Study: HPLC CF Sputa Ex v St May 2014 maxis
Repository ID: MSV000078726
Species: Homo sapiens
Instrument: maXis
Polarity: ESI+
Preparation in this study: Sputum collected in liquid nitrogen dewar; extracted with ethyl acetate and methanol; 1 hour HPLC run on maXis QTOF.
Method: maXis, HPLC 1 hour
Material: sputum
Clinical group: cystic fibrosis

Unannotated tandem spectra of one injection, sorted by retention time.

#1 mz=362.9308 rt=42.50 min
(361.2719, 1000)
(158.9658, 984)
(226.9540, 700)
(361.2238, 457)
(359.2173, 209)
(360.1985, 179)
(303.2033, 144)
(359.2587, 139)
(291.2325, 137)
(207.1293, 131)
(265.1357, 131)
(360.3754, 128)
(237.1082, 126)
(249.1839, 126)
(343.0386, 115)
(359.1425, 113)
(305.2420, 112)
(360.3529, 110)
(305.1725, 109)
(360.2532, 104)
(261.1416, 97)
(261.1127, 96)
(264.1349, 96)
(295.7001, 96)
(293.1889, 93)
(123.0395, 91)
(184.9331, 85)
(209.1860, 85)
(289.2054, 85)
(172.1104, 83)
(277.2098, 83)
(280.8898, 83)
(293.2161, 83)
(293.2570, 83)
(297.2236, 83)

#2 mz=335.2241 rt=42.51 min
(224.1289, 1000)
(331.2086, 352)
(137.1036, 179)
(151.0989, 167)
(332.2092, 164)
(124.9970, 160)
(275.0588, 151)
(333.2651, 151)
(225.1272, 145)
(132.9562, 141)
(234.1171, 141)
(277.1734, 141)
(182.1236, 135)
(241.2689, 135)
(217.0408, 132)
(135.0855, 129)
(139.0945, 129)
(223.0940, 129)
(169.0466, 126)
(195.0928, 126)
(159.1093, 123)
(189.0989, 123)
(236.2334, 123)
(335.2207, 123)
(173.1273, 120)
(278.1508, 120)
(284.0281, 120)
(96.0271, 116)
(184.0688, 110)
(263.1344, 107)
(332.7064, 107)
(264.1740, 104)
(232.9109, 101)
(122.0951, 97)
(295.2729, 91)
(135.0023, 88)

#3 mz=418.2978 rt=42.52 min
(153.0570, 1000)
(304.1534, 970)
(353.2666, 830)
(278.1799, 533)
(307.1721, 521)
(193.0800, 448)
(371.2407, 430)
(414.2808, 424)
(184.0792, 394)
(144.0100, 345)
(219.0986, 345)
(265.1795, 345)
(155.0668, 321)
(165.0927, 315)
(357.1977, 315)
(249.1184, 309)
(333.2566, 309)
(251.1077, 303)
(416.2701, 297)
(153.0233, 291)
(233.1532, 291)
(306.2201, 291)
(228.8588, 285)
(270.1077, 285)
(306.1628, 279)
(399.2707, 279)
(171.0651, 273)
(191.0576, 273)
(244.0841, 273)
(279.0580, 273)
(331.2312, 273)
(360.7200, 273)
(182.1768, 267)
(237.1238, 267)
(250.0966, 267)
(358.2356, 267)

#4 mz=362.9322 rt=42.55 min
(361.2721, 1000)
(158.9661, 973)
(361.2381, 538)
(359.2524, 445)
(226.9515, 428)
(361.1627, 344)
(359.2145, 273)
(361.2073, 265)
(359.1880, 256)
(360.2567, 174)
(178.9891, 155)
(249.1834, 155)
(301.1389, 127)
(360.2281, 127)
(360.2834, 105)
(360.3915, 103)
(251.1300, 101)
(279.1594, 101)
(343.1852, 100)
(265.1504, 96)
(305.1750, 96)
(303.2142, 94)
(320.1469, 94)
(125.1101, 93)
(219.1428, 93)
(360.8547, 93)
(307.1429, 91)
(241.0492, 89)
(360.2743, 89)
(167.0984, 88)
(169.0489, 88)
(359.2998, 88)
(177.0918, 86)
(293.1747, 86)
(360.3610, 86)

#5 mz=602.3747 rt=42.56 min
(292.1543, 1000)
(274.1443, 867)
(542.3431, 592)
(246.1521, 563)
(490.2402, 281)
(275.1463, 259)
(247.1364, 236)
(430.2190, 233)
(228.1394, 218)
(370.1975, 210)
(543.3585, 184)
(256.1348, 160)
(293.1574, 149)
(325.2123, 133)
(482.3167, 117)
(599.5375, 117)
(366.2277, 115)
(201.1261, 111)
(491.2760, 110)
(265.1403, 107)
(230.1563, 102)
(310.1672, 101)
(274.1871, 95)
(409.2758, 94)
(431.2262, 92)
(600.4280, 91)
(229.1419, 80)
(219.1397, 75)
(544.3672, 68)
(150.1273, 66)
(277.1485, 66)
(231.1562, 65)
(599.4973, 65)
(200.1427, 63)
(426.2706, 63)
(265.1718, 63)

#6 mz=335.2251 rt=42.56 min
(211.0969, 1000)
(224.1243, 852)
(331.2098, 657)
(152.1098, 500)
(165.0936, 481)
(251.1302, 481)
(120.0906, 472)
(225.1357, 454)
(135.0784, 435)
(171.0819, 435)
(124.1202, 426)
(217.1254, 426)
(333.1886, 426)
(207.1089, 417)
(291.1118, 417)
(184.0739, 407)
(223.0961, 398)
(141.0499, 370)
(149.0913, 352)
(240.1210, 352)
(242.1310, 352)
(279.1661, 352)
(281.1063, 343)
(167.1595, 333)
(154.1570, 324)
(193.0758, 324)
(207.1375, 324)
(273.1560, 324)
(304.1083, 324)
(159.1291, 315)
(275.1606, 315)
(331.1445, 315)
(333.2251, 296)
(137.0941, 287)
(160.8999, 287)
(333.2139, 259)

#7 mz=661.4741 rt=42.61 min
(661.4647, 1000)
(225.0763, 594)
(549.3380, 397)
(335.2178, 286)
(437.2139, 239)
(550.3401, 200)
(377.1891, 190)
(659.4850, 171)
(207.0627, 147)
(251.1346, 139)
(336.2237, 132)
(226.0776, 125)
(601.4590, 124)
(161.0587, 112)
(325.2116, 104)
(151.0716, 101)
(235.1277, 97)
(657.5001, 94)
(331.1731, 92)
(438.2203, 90)
(659.5605, 90)
(658.5135, 89)
(659.6064, 89)
(189.0381, 88)
(353.2608, 86)
(378.1916, 86)
(376.2489, 85)
(601.2736, 82)
(658.3956, 82)
(427.3287, 81)
(591.4943, 81)
(159.1691, 80)
(226.9485, 80)
(447.3011, 80)
(349.1952, 78)
(489.3860, 77)

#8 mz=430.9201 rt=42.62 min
(226.9518, 1000)
(158.9672, 393)
(427.3064, 180)
(429.3362, 98)
(429.2982, 89)
(428.3142, 89)
(207.0973, 65)
(374.3207, 65)
(335.2260, 54)
(373.3137, 54)
(427.2336, 54)
(429.2548, 53)
(332.2596, 45)
(327.1004, 44)
(244.0799, 44)
(56.0767, 43)
(157.0813, 42)
(298.2144, 42)
(280.1201, 41)
(387.3164, 41)
(429.2456, 41)
(195.0645, 38)
(227.9553, 38)
(345.2805, 38)
(395.2599, 38)
(122.0926, 37)
(165.1021, 37)
(217.1955, 37)
(293.1745, 37)
(298.8466, 37)
(347.2526, 37)
(428.1908, 36)
(138.1343, 36)
(254.0785, 36)
(287.1928, 36)
(317.1758, 36)

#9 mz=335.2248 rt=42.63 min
(224.1343, 1000)
(225.1371, 924)
(331.2142, 791)
(163.0786, 514)
(280.1600, 505)
(275.1669, 486)
(179.0715, 457)
(276.1209, 457)
(270.2840, 448)
(101.9774, 438)
(177.1290, 438)
(191.1049, 438)
(206.0427, 438)
(232.9072, 438)
(237.1045, 438)
(209.8764, 428)
(137.0660, 400)
(277.1417, 400)
(118.0639, 390)
(194.0743, 390)
(277.1759, 390)
(121.0621, 362)
(152.1022, 362)
(250.9346, 362)
(186.1216, 343)
(201.0866, 343)
(252.7585, 343)
(333.2128, 343)
(152.0532, 333)
(195.1070, 333)
(226.1264, 333)
(333.1771, 314)
(223.0943, 305)
(246.1978, 295)
(130.1552, 286)
(164.0832, 286)

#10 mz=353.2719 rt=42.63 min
(184.0724, 1000)
(264.2645, 969)
(125.0033, 840)
(191.0969, 679)
(199.1345, 504)
(177.1396, 450)
(237.1290, 435)
(123.1318, 405)
(349.2860, 405)
(246.1510, 397)
(147.1165, 382)
(193.0784, 351)
(238.1067, 351)
(141.0730, 336)
(163.1066, 336)
(263.1240, 336)
(210.0781, 328)
(288.0155, 321)
(293.1406, 321)
(330.7787, 313)
(153.0995, 305)
(264.2902, 305)
(265.2682, 290)
(349.1826, 282)
(203.1134, 267)
(292.1913, 260)
(293.1710, 260)
(350.1926, 260)
(188.9781, 244)
(188.9999, 244)
(233.0802, 244)
(152.1120, 229)
(212.0946, 229)
(213.0135, 214)
(296.2432, 206)
(165.0985, 191)

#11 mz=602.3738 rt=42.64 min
(292.1545, 1000)
(602.3656, 831)
(274.1433, 780)
(246.1501, 546)
(228.1383, 519)
(542.3497, 447)
(430.2200, 353)
(543.3725, 282)
(256.1348, 230)
(275.1478, 203)
(490.2424, 196)
(219.1396, 181)
(543.3618, 173)
(366.2253, 164)
(247.1339, 160)
(293.1556, 144)
(225.0749, 140)
(370.1988, 130)
(201.1293, 123)
(482.3263, 117)
(310.1672, 113)
(426.2675, 113)
(544.3760, 109)
(599.5192, 99)
(545.3754, 96)
(486.2889, 95)
(521.3942, 95)
(191.0694, 90)
(179.0692, 89)
(431.2213, 88)
(265.1452, 83)
(145.0650, 81)
(150.1286, 78)
(349.2251, 73)
(600.4833, 71)
(522.3987, 70)

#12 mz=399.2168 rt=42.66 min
(298.2621, 1000)
(311.2946, 987)
(335.1900, 851)
(183.1253, 811)
(145.9948, 784)
(237.1535, 770)
(243.0799, 757)
(137.0846, 743)
(147.0707, 743)
(156.1382, 743)
(157.1585, 716)
(147.0056, 703)
(244.0752, 703)
(264.2638, 703)
(152.0691, 689)
(359.1392, 689)
(136.0728, 676)
(343.2549, 676)
(335.2000, 662)
(169.1832, 649)
(335.2264, 649)
(153.0554, 635)
(181.1235, 635)
(123.0899, 622)
(233.1500, 622)
(333.1771, 622)
(333.3077, 622)
(357.2425, 622)
(159.1013, 608)
(211.0938, 608)
(91.0312, 595)
(165.1036, 595)
(181.0834, 595)
(301.2057, 595)
(329.1858, 595)
(334.2450, 595)
